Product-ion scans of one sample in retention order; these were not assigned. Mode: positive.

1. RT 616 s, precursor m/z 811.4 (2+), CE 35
(1222.5,9.33)
(1221.5,9.40)
(1165.4,19.45)
(1164.4,18.24)
(1066.4,6.53)
(1065.3,8.42)
(793.3,8.97)
(788.5,13.22)
(787.8,7.60)
(737.4,18.86)
(736.5,100.00)
(727.6,6.73)
(723.0,16.06)
(722.3,10.02)
(681.0,14.43)
(680.1,77.39)
(666.5,16.81)
(665.8,13.77)

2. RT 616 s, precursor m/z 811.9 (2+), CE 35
(1223.5,5.90)
(1222.5,10.82)
(1166.5,9.46)
(1165.5,22.71)
(1164.6,9.14)
(1066.5,7.76)
(793.6,8.98)
(789.0,10.15)
(788.3,10.68)
(737.9,8.42)
(737.1,100.00)
(736.4,20.65)
(723.5,8.26)
(722.8,13.04)
(681.0,22.85)
(680.3,62.06)
(667.1,9.48)
(666.4,18.01)

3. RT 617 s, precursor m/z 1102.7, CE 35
(1084.5,35.96)
(1044.4,35.16)
(971.5,12.81)
(893.4,11.33)
(892.2,10.50)
(745.8,5.90)
(666.3,100.00)
(665.1,58.89)
(648.4,32.23)
(647.2,21.40)
(633.1,5.96)
(608.4,11.31)
(607.3,6.38)
(536.3,6.99)
(487.1,9.83)
(486.1,15.66)
(485.3,11.74)
(340.2,6.15)

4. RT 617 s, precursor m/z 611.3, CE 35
(579.2,7.54)
(578.1,29.86)
(450.2,16.37)
(449.2,92.29)
(448.3,43.46)
(437.2,10.74)
(436.3,7.81)
(399.3,16.33)
(398.2,100.00)
(397.2,42.80)
(369.2,9.70)
(368.2,5.65)
(367.1,3.92)
(366.2,13.94)
(365.3,7.38)
(236.1,8.33)
(196.1,6.52)
(195.1,15.01)

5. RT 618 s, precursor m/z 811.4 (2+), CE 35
(1222.6,14.90)
(1221.5,12.23)
(1166.5,7.71)
(1165.4,21.50)
(1164.5,23.77)
(1066.3,10.86)
(1065.4,11.80)
(793.5,12.40)
(788.2,24.33)
(736.9,95.21)
(736.3,59.86)
(727.6,8.29)
(722.6,28.17)
(681.0,17.81)
(680.1,100.00)
(667.0,6.48)
(666.1,32.62)
(308.2,6.68)

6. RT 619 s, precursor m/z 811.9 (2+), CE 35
(1222.5,9.16)
(1166.5,7.45)
(1165.5,17.97)
(1164.6,11.52)
(1066.5,7.54)
(794.4,3.97)
(793.5,6.29)
(789.0,8.81)
(788.3,8.91)
(738.0,8.78)
(736.9,100.00)
(728.2,7.08)
(723.6,6.46)
(722.8,12.46)
(680.9,22.14)
(680.2,47.83)
(666.9,6.99)
(666.2,15.25)

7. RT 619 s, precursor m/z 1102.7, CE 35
(1084.5,37.21)
(1044.4,48.54)
(989.6,8.45)
(893.4,5.28)
(892.3,10.14)
(746.5,5.94)
(666.2,100.00)
(665.2,76.81)
(648.3,29.35)
(647.2,23.12)
(608.3,9.01)
(607.3,9.73)
(537.2,6.18)
(504.2,9.04)
(487.1,8.12)
(486.3,25.46)
(485.3,13.88)
(339.1,6.85)

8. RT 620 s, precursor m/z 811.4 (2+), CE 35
(1222.5,10.88)
(1221.5,8.13)
(1165.5,17.76)
(1164.5,15.03)
(1066.3,7.36)
(1065.4,8.20)
(793.5,11.70)
(788.7,14.40)
(788.0,8.04)
(737.5,29.13)
(736.6,100.00)
(727.6,5.95)
(723.5,6.00)
(722.7,19.07)
(680.9,17.38)
(680.1,65.14)
(667.0,6.26)
(666.1,25.46)

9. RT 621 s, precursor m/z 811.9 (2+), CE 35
(1223.5,6.13)
(1222.5,16.21)
(1221.5,5.94)
(1166.5,10.71)
(1165.4,22.31)
(1164.4,9.02)
(1066.5,11.25)
(1065.4,5.59)
(793.6,10.49)
(788.5,22.71)
(737.4,46.73)
(736.7,100.00)
(728.5,5.75)
(723.0,23.50)
(681.0,24.41)
(680.3,67.04)
(667.0,8.34)
(666.3,22.61)

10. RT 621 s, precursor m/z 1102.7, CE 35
(1084.4,35.16)
(1044.6,21.20)
(1044.0,14.38)
(989.3,6.51)
(893.4,8.29)
(892.5,7.34)
(835.1,5.69)
(746.3,8.45)
(666.3,100.00)
(665.2,50.34)
(648.3,29.61)
(647.2,20.64)
(608.4,19.41)
(607.3,6.64)
(487.2,8.29)
(486.2,26.76)
(485.3,11.60)
(391.3,5.59)

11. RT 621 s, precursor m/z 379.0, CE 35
(310.9,68.90)
(310.0,100.00)

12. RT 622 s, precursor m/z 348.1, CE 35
(136.1,100.00)
(119.2,5.86)

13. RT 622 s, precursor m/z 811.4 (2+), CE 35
(1222.5,16.13)
(1221.5,13.01)
(1165.5,23.60)
(1164.4,23.01)
(1066.4,10.44)
(1065.3,10.08)
(995.4,6.51)
(793.2,9.19)
(788.1,16.83)
(737.0,100.00)
(736.3,66.06)
(727.7,8.85)
(723.4,6.87)
(722.6,21.62)
(680.5,73.00)
(679.7,47.90)
(666.9,9.35)
(666.1,29.37)

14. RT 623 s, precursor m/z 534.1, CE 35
(516.2,4.67)
(414.1,17.68)
(372.3,2.07)
(358.0,83.25)
(340.2,2.16)
(322.2,3.92)
(304.2,9.50)
(292.1,7.68)
(274.1,2.67)
(262.1,2.13)
(238.2,20.35)
(220.0,8.12)
(208.2,3.50)
(196.1,100.00)
(192.1,3.16)
(150.1,6.35)

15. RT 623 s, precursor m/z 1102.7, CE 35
(1084.6,31.76)
(1083.9,9.92)
(1044.4,18.43)
(989.6,6.38)
(893.5,5.92)
(892.5,12.92)
(745.4,5.54)
(666.2,100.00)
(665.3,65.14)
(648.3,16.60)
(647.3,22.47)
(633.3,6.76)
(608.3,9.66)
(607.2,7.32)
(505.2,6.40)
(487.2,8.81)
(486.1,22.06)
(485.1,9.96)

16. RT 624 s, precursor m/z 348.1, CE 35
(136.1,100.00)
(119.2,5.92)

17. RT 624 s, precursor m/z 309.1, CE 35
(291.0,2.64)
(290.1,5.64)
(233.1,16.64)
(180.1,5.83)
(179.1,100.00)
(162.1,26.76)
(144.2,3.17)

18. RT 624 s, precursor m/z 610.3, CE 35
(592.2,2.20)
(578.3,9.24)
(577.2,19.75)
(449.3,22.44)
(448.2,100.00)
(437.2,2.48)
(436.1,13.92)
(434.2,2.63)
(398.3,25.32)
(397.2,89.55)
(369.3,3.07)
(368.2,10.54)
(366.3,5.37)
(365.2,12.95)
(236.2,9.61)
(224.2,3.18)
(195.1,15.73)
(174.2,2.93)

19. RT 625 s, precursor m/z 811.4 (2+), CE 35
(1222.5,8.83)
(1221.4,10.31)
(1166.5,4.40)
(1165.5,13.85)
(1164.4,23.10)
(1066.4,5.28)
(1065.4,8.48)
(793.1,7.40)
(788.9,5.53)
(788.1,15.65)
(737.5,19.80)
(736.6,100.00)
(727.7,4.99)
(723.0,11.65)
(722.3,7.53)
(680.9,13.78)
(680.0,71.73)
(666.0,23.96)

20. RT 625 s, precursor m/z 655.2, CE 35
(609.1,4.42)
(565.8,2.00)
(436.5,2.94)
(348.2,100.00)

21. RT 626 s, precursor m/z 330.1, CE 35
(168.1,100.00)
(150.1,63.43)
(136.2,25.24)

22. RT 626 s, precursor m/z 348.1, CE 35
(332.1,5.15)
(136.1,100.00)
(119.1,6.07)

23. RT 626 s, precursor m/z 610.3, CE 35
(592.2,2.83)
(578.3,8.97)
(577.2,24.56)
(449.2,21.18)
(448.2,100.00)
(437.1,2.80)
(436.1,13.13)
(434.1,2.96)
(398.2,22.69)
(397.2,95.31)
(368.1,10.78)
(366.3,4.57)
(365.2,14.48)
(336.3,2.58)
(236.2,8.92)
(224.2,3.07)
(195.2,15.99)
(174.2,3.61)

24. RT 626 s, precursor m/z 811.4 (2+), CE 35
(1222.5,15.23)
(1221.5,12.28)
(1166.4,5.81)
(1165.5,24.45)
(1164.5,24.44)
(1066.4,10.90)
(1065.4,8.81)
(994.3,5.76)
(793.9,6.83)
(793.1,5.57)
(788.4,16.77)
(736.9,100.00)
(736.3,48.58)
(722.7,26.17)
(680.4,68.85)
(679.7,37.35)
(666.4,24.83)
(665.8,10.30)

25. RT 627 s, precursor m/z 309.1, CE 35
(291.0,2.17)
(290.0,5.63)
(280.0,4.00)
(245.2,2.72)
(244.1,3.61)
(233.1,15.50)
(180.1,6.28)
(179.1,100.00)
(162.1,26.83)
(144.1,2.95)

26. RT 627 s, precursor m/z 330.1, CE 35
(168.0,100.00)
(150.1,62.50)
(136.1,40.72)

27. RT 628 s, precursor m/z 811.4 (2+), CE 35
(1222.5,9.48)
(1221.5,9.61)
(1165.5,16.65)
(1164.4,21.20)
(1066.4,6.52)
(1065.4,8.87)
(793.5,8.11)
(788.5,10.97)
(787.9,7.52)
(737.4,16.55)
(736.6,100.00)
(727.7,5.63)
(723.0,12.44)
(722.3,9.42)
(681.0,10.89)
(680.0,69.38)
(666.5,14.97)
(665.8,13.68)

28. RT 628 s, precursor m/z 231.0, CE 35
(214.3,12.51)
(213.6,5.29)
(213.0,100.00)
(212.3,9.07)
(201.2,2.06)
(196.1,18.58)
(195.0,8.92)
(185.2,7.09)
(184.1,2.28)
(173.2,10.50)
(171.1,8.64)
(159.0,4.10)
(132.2,3.76)
(116.2,13.90)

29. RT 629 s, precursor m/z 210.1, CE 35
(192.9,100.00)
(175.0,6.78)

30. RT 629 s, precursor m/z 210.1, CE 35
(193.0,100.00)
(174.9,6.36)

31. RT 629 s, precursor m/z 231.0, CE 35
(214.2,16.92)
(213.1,100.00)
(212.1,4.50)
(203.2,7.97)
(196.1,22.14)
(195.2,13.32)
(185.1,5.65)
(184.3,4.60)
(173.3,4.70)
(171.1,9.67)
(132.2,5.76)
(116.3,7.07)
(86.1,3.26)

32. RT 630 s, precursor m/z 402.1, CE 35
(383.3,11.29)
(367.0,11.29)
(358.1,10.47)
(345.0,58.35)
(327.3,25.22)
(277.7,12.40)
(241.2,7.54)
(229.0,7.55)
(228.1,8.04)
(217.1,10.00)
(198.1,100.00)
(190.0,10.57)
(181.1,24.04)
(179.1,10.48)
(154.2,20.56)
(152.2,7.56)
(138.9,5.74)
(137.1,6.35)

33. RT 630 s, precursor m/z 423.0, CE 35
(405.2,100.00)
(404.5,3.29)
(392.7,3.75)
(391.1,9.43)
(386.8,11.91)
(377.2,6.74)
(376.1,3.27)
(362.2,4.83)
(353.9,6.30)
(348.0,10.98)
(342.8,15.72)
(321.4,3.45)
(299.2,4.97)
(264.0,11.78)
(230.9,39.70)
(203.8,3.27)
(202.0,3.24)
(175.6,9.19)

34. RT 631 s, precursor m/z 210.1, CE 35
(192.9,100.00)
(175.0,5.99)

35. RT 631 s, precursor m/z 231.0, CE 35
(214.2,19.82)
(213.1,100.00)
(196.1,11.17)
(195.1,7.28)
(187.5,7.17)
(185.0,26.22)
(184.1,4.48)
(172.2,15.21)
(171.2,9.11)
(170.0,10.21)
(156.9,3.53)
(149.4,4.63)
(148.2,2.27)
(132.2,8.38)
(99.1,4.13)
(82.4,2.28)

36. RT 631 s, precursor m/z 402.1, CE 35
(385.9,13.21)
(384.1,33.64)
(368.1,13.22)
(365.3,12.05)
(327.1,24.56)
(324.2,21.89)
(309.4,15.31)
(298.6,10.04)
(295.9,16.33)
(271.6,19.62)
(266.3,36.38)
(222.2,71.78)
(208.3,17.42)
(198.3,100.00)
(152.1,11.15)

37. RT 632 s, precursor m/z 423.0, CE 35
(405.1,100.00)
(404.1,4.21)
(387.1,7.15)
(379.3,6.42)
(377.4,22.08)
(360.8,5.68)
(348.2,24.13)
(347.2,10.36)
(320.9,9.94)
(317.1,7.81)
(315.1,8.61)
(264.1,8.97)
(244.1,2.75)
(242.9,3.86)
(231.0,65.62)
(185.1,5.64)

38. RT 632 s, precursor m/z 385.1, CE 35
(367.0,5.28)
(354.9,2.35)
(352.1,3.79)
(340.9,3.36)
(321.5,2.71)
(317.0,4.86)
(207.3,3.80)
(193.0,100.00)
(175.0,51.46)
(157.0,17.47)
(147.1,9.88)
(139.0,5.49)
(129.2,24.29)

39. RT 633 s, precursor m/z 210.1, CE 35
(192.9,100.00)
(175.0,6.40)

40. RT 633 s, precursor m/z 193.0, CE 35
(175.1,100.00)
(147.0,6.37)

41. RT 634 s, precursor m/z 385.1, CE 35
(370.4,6.83)
(368.6,2.43)
(367.7,3.03)
(366.3,4.57)
(358.1,3.47)
(353.4,4.73)
(352.2,2.25)
(315.1,3.88)
(303.4,3.32)
(296.8,10.06)
(272.1,3.48)
(195.3,5.51)
(193.0,100.00)
(175.1,40.87)
(156.1,5.46)
(147.0,6.09)
(139.3,6.28)
(129.0,23.32)

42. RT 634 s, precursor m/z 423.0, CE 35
(405.0,52.69)
(387.4,21.08)
(360.8,6.59)
(348.3,27.69)
(330.2,9.01)
(317.1,10.97)
(274.3,21.18)
(257.2,12.98)
(249.3,8.06)
(244.9,16.52)
(231.1,100.00)
(139.0,5.62)

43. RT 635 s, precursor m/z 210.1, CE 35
(192.9,100.00)
(175.1,7.06)

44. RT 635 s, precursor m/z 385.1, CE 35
(370.0,9.25)
(367.8,2.53)
(366.9,7.49)
(360.7,6.55)
(356.5,3.51)
(323.6,2.92)
(316.1,5.11)
(306.9,7.82)
(193.0,96.24)
(175.1,100.00)
(161.1,2.17)
(157.1,7.02)
(156.1,2.33)
(147.1,13.83)
(139.1,21.03)
(129.1,13.96)

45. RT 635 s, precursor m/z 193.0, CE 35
(175.0,100.00)
(165.2,2.89)
(147.2,7.02)

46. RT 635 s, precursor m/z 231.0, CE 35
(214.0,26.34)
(213.1,100.00)
(212.2,18.60)
(202.1,10.41)
(199.1,17.96)
(196.3,36.62)
(195.2,9.58)
(187.1,12.74)
(186.3,17.27)
(185.2,15.43)
(184.2,17.83)
(183.0,8.91)
(171.4,15.72)
(168.1,8.24)
(157.0,12.93)
(147.1,18.86)
(132.2,28.20)
(127.2,11.93)

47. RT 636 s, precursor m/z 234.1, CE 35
(216.2,54.00)
(215.1,100.00)
(206.2,34.16)
(205.1,25.81)
(193.3,11.41)
(191.1,13.76)
(188.0,14.32)
(187.1,15.21)
(182.6,15.86)
(177.4,13.56)
(158.2,9.53)
(157.2,8.32)
(149.2,31.03)
(148.2,24.22)
(147.4,13.43)
(137.1,11.91)
(134.1,8.65)
(116.4,6.89)

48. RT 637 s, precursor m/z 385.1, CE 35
(370.2,10.99)
(366.9,16.44)
(361.1,10.73)
(315.0,7.54)
(306.3,6.09)
(302.7,7.82)
(297.2,5.40)
(294.8,5.45)
(241.2,10.68)
(239.5,8.33)
(214.3,6.06)
(213.3,5.23)
(193.1,100.00)
(174.9,35.30)
(157.0,6.81)
(147.1,9.61)
(139.2,8.26)
(129.0,15.17)

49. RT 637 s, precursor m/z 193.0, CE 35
(176.2,2.23)
(175.0,100.00)
(147.1,5.41)

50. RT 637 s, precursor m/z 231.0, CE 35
(231.0,5.65)
(221.6,5.33)
(214.2,16.46)
(213.2,100.00)
(212.2,30.88)
(195.0,5.29)
(194.3,13.20)
(183.9,7.21)
(173.3,8.28)
(157.2,12.04)
(145.3,16.69)
(132.0,23.49)
(128.2,5.44)
(127.3,4.70)
(126.3,5.61)
(116.1,5.34)
(111.3,8.22)
(84.2,5.34)

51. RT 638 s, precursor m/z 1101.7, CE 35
(1083.6,24.71)
(1043.3,20.45)
(988.3,5.09)
(970.5,2.45)
(892.3,5.18)
(891.3,6.82)
(874.4,3.05)
(665.3,100.00)
(647.3,22.79)
(619.2,2.17)
(607.3,12.15)
(536.2,2.55)
(514.2,2.15)
(504.3,3.71)
(486.2,9.60)
(485.2,12.39)
(391.1,3.43)
(339.2,5.30)

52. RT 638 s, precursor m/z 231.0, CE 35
(214.0,11.54)
(213.0,100.00)
(212.0,41.70)
(202.3,17.04)
(196.1,21.52)
(189.2,22.35)
(188.4,13.22)
(187.3,23.30)
(185.1,82.42)
(182.4,20.21)
(175.4,14.87)
(160.2,15.58)
(148.0,11.83)
(147.3,10.02)
(132.3,56.05)
(129.0,9.06)
(89.4,10.49)
(86.2,15.05)

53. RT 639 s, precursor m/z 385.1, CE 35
(367.4,3.78)
(340.9,5.24)
(324.3,9.69)
(295.2,4.32)
(269.2,3.29)
(253.1,3.16)
(251.7,4.32)
(240.8,7.46)
(235.3,5.12)
(205.4,9.69)
(193.0,100.00)
(175.0,66.50)
(174.1,7.42)
(156.9,4.51)
(147.0,9.56)
(140.1,3.31)
(139.3,7.44)
(129.2,29.47)

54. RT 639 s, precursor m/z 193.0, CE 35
(175.0,100.00)
(165.0,3.17)
(147.1,5.12)

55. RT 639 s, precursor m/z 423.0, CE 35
(407.0,7.22)
(406.0,8.35)
(404.9,100.00)
(360.8,8.68)
(354.9,4.87)
(348.1,40.67)
(330.0,18.87)
(318.7,13.12)
(316.7,10.31)
(294.1,12.61)
(288.1,5.76)
(276.3,6.51)
(249.0,10.45)
(237.3,5.23)
(230.8,57.47)
(217.3,5.17)
(204.0,9.53)
(187.1,8.53)

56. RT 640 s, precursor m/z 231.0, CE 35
(214.2,50.68)
(213.1,100.00)
(212.0,58.74)
(203.6,22.91)
(202.2,6.93)
(195.3,7.40)
(194.3,17.24)
(185.3,33.72)
(182.1,18.08)
(171.2,27.83)
(161.0,27.08)
(158.9,12.82)
(152.9,6.00)
(148.0,42.92)
(145.2,5.58)
(132.2,71.09)
(117.0,13.13)
(116.2,35.74)

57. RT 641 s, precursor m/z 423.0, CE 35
(405.1,100.00)
(404.2,6.91)
(391.2,24.02)
(386.6,8.53)
(378.2,3.99)
(348.0,11.45)
(334.6,5.02)
(325.9,10.74)
(323.4,3.47)
(317.3,4.80)
(316.7,5.03)
(315.1,4.21)
(274.0,5.02)
(264.2,5.78)
(239.2,9.00)
(231.1,52.39)
(225.3,9.82)
(181.0,5.45)

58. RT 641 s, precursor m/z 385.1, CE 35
(367.0,17.71)
(311.9,5.39)
(310.9,3.45)
(278.9,3.24)
(259.4,4.07)
(251.1,7.54)
(224.3,3.66)
(223.4,5.91)
(222.3,4.69)
(210.9,7.41)
(192.9,100.00)
(175.0,51.76)
(173.2,4.48)
(157.1,6.66)
(147.0,7.36)
(139.2,3.45)
(129.1,17.74)
(122.1,4.67)

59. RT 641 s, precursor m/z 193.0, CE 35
(175.0,100.00)
(170.0,4.16)
(164.1,2.52)
(147.1,9.89)

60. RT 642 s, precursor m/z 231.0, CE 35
(214.1,73.83)
(213.2,53.42)
(212.3,100.00)
(202.7,12.32)
(199.3,17.16)
(196.0,32.89)
(195.1,22.92)
(187.1,15.26)
(182.3,15.26)
(175.3,64.40)
(173.9,64.94)
(171.1,19.20)
(168.2,12.52)
(143.2,54.69)
(132.3,52.29)
(126.0,21.07)
(116.1,16.21)
(103.1,14.27)

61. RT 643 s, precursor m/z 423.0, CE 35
(405.0,100.00)
(366.3,6.62)
(361.0,11.80)
(354.8,7.03)
(348.3,15.99)
(345.2,4.17)
(342.8,7.95)
(332.7,7.28)
(320.9,4.17)
(317.1,5.06)
(316.0,5.72)
(299.3,12.76)
(255.0,7.83)
(247.0,4.75)
(237.1,11.90)
(230.9,29.57)
(214.3,3.72)
(204.1,3.72)

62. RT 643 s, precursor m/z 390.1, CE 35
(368.2,2.53)
(308.0,6.95)
(198.1,100.00)
(181.1,6.43)
(152.1,5.29)

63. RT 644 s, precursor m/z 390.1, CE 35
(373.1,2.67)
(307.8,4.84)
(198.2,100.00)
(181.1,10.80)
(152.2,3.05)
(139.1,2.48)

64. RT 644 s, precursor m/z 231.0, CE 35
(214.3,31.05)
(213.0,63.92)
(212.1,38.13)
(211.1,31.30)
(209.2,28.91)
(202.5,17.76)
(196.1,38.65)
(195.2,21.75)
(194.3,52.20)
(189.3,21.07)
(188.3,18.51)
(183.7,23.43)
(167.1,18.43)
(164.2,41.38)
(132.3,100.00)
(131.7,65.97)
(114.6,33.06)
(108.9,18.51)

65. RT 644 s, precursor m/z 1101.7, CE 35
(1083.7,21.13)
(1043.4,20.43)
(988.4,3.71)
(970.4,4.29)
(892.4,4.32)
(891.4,7.64)
(859.3,3.51)
(834.3,3.63)
(665.3,100.00)
(647.2,26.68)
(607.3,13.53)
(514.3,3.47)
(504.3,4.74)
(486.3,9.63)
(485.3,18.25)
(391.3,3.94)
(372.3,3.63)
(339.1,5.10)

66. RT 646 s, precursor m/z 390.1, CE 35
(372.3,2.20)
(322.0,5.02)
(308.1,3.87)
(198.2,100.00)
(181.2,12.65)
(152.1,5.28)
(139.2,3.14)

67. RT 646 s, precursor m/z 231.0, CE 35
(216.9,27.39)
(214.1,31.20)
(213.2,100.00)
(212.2,27.95)
(201.9,15.72)
(201.2,17.43)
(199.1,10.01)
(196.4,8.53)
(195.2,12.94)
(194.1,14.43)
(189.0,12.71)
(185.1,18.84)
(147.8,7.48)
(132.2,34.69)
(131.1,14.43)
(130.1,24.90)
(129.1,9.84)
(103.1,8.42)

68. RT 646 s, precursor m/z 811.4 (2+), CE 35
(1222.4,6.85)
(1221.5,9.97)
(1166.5,4.10)
(1165.5,14.94)
(1164.5,21.45)
(1066.4,5.64)
(1065.4,10.23)
(794.0,4.26)
(793.2,7.14)
(788.5,12.04)
(787.8,8.11)
(737.4,16.50)
(736.5,100.00)
(727.8,8.21)
(722.6,17.04)
(680.9,10.44)
(680.1,66.46)
(666.1,23.41)

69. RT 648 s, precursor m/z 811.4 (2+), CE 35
(1222.5,9.27)
(1221.4,7.37)
(1166.5,5.66)
(1165.5,20.10)
(1164.5,15.53)
(1066.4,7.50)
(1065.4,7.42)
(793.4,8.47)
(788.8,5.01)
(788.1,15.97)
(737.4,23.16)
(736.6,100.00)
(727.7,5.69)
(722.7,17.99)
(681.0,12.17)
(680.1,75.05)
(666.5,17.76)
(665.8,9.95)

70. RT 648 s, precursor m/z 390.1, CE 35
(372.0,6.62)
(321.9,5.31)
(313.3,3.22)
(308.1,13.46)
(255.1,2.44)
(217.2,2.42)
(198.1,100.00)
(181.0,4.23)
(163.0,2.06)
(152.1,9.21)
(135.0,2.29)

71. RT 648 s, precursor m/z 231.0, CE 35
(214.0,98.00)
(213.0,22.53)
(212.1,82.62)
(202.8,29.64)
(195.2,32.42)
(185.2,81.49)
(182.1,48.12)
(175.2,25.27)
(165.1,39.84)
(159.4,49.85)
(155.2,18.33)
(143.3,33.59)
(132.3,100.00)
(131.2,21.37)
(129.2,27.76)
(106.0,10.80)
(105.3,13.98)
(82.1,18.07)

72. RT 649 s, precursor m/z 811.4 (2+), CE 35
(1222.5,8.47)
(1221.5,10.83)
(1165.5,14.09)
(1164.5,23.11)
(1066.4,7.65)
(1065.4,9.84)
(994.5,5.18)
(793.1,8.66)
(788.5,11.79)
(787.8,8.67)
(737.4,19.65)
(736.5,100.00)
(723.0,14.54)
(722.3,11.35)
(681.0,11.35)
(680.0,68.51)
(666.5,17.43)
(665.7,11.40)

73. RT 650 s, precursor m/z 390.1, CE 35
(380.3,10.09)
(373.3,2.20)
(371.6,2.89)
(360.9,2.22)
(346.1,3.03)
(344.3,4.80)
(343.3,2.51)
(321.9,2.62)
(308.1,24.39)
(301.8,2.13)
(285.3,2.97)
(253.3,3.06)
(240.1,2.95)
(198.0,100.00)
(181.2,15.97)
(152.1,13.71)
(123.0,2.28)

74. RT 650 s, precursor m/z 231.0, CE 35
(214.2,82.32)
(213.2,97.36)
(211.9,20.07)
(195.2,11.80)
(193.9,18.10)
(189.8,19.74)
(188.3,13.64)
(186.1,9.25)
(185.2,17.94)
(183.9,17.09)
(181.3,9.77)
(175.2,15.26)
(171.2,24.18)
(147.0,13.51)
(141.3,15.32)
(132.2,100.00)
(130.3,7.75)
(117.1,8.44)

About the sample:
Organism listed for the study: Spinacia oleracea
Instrument: LTQ-FT (Thermo Fisher Scientific)
Sample: organism: Spinacia oleracea; tissue: leaf; cultivar: Wasesaradaakari; treatment: normal film
Repository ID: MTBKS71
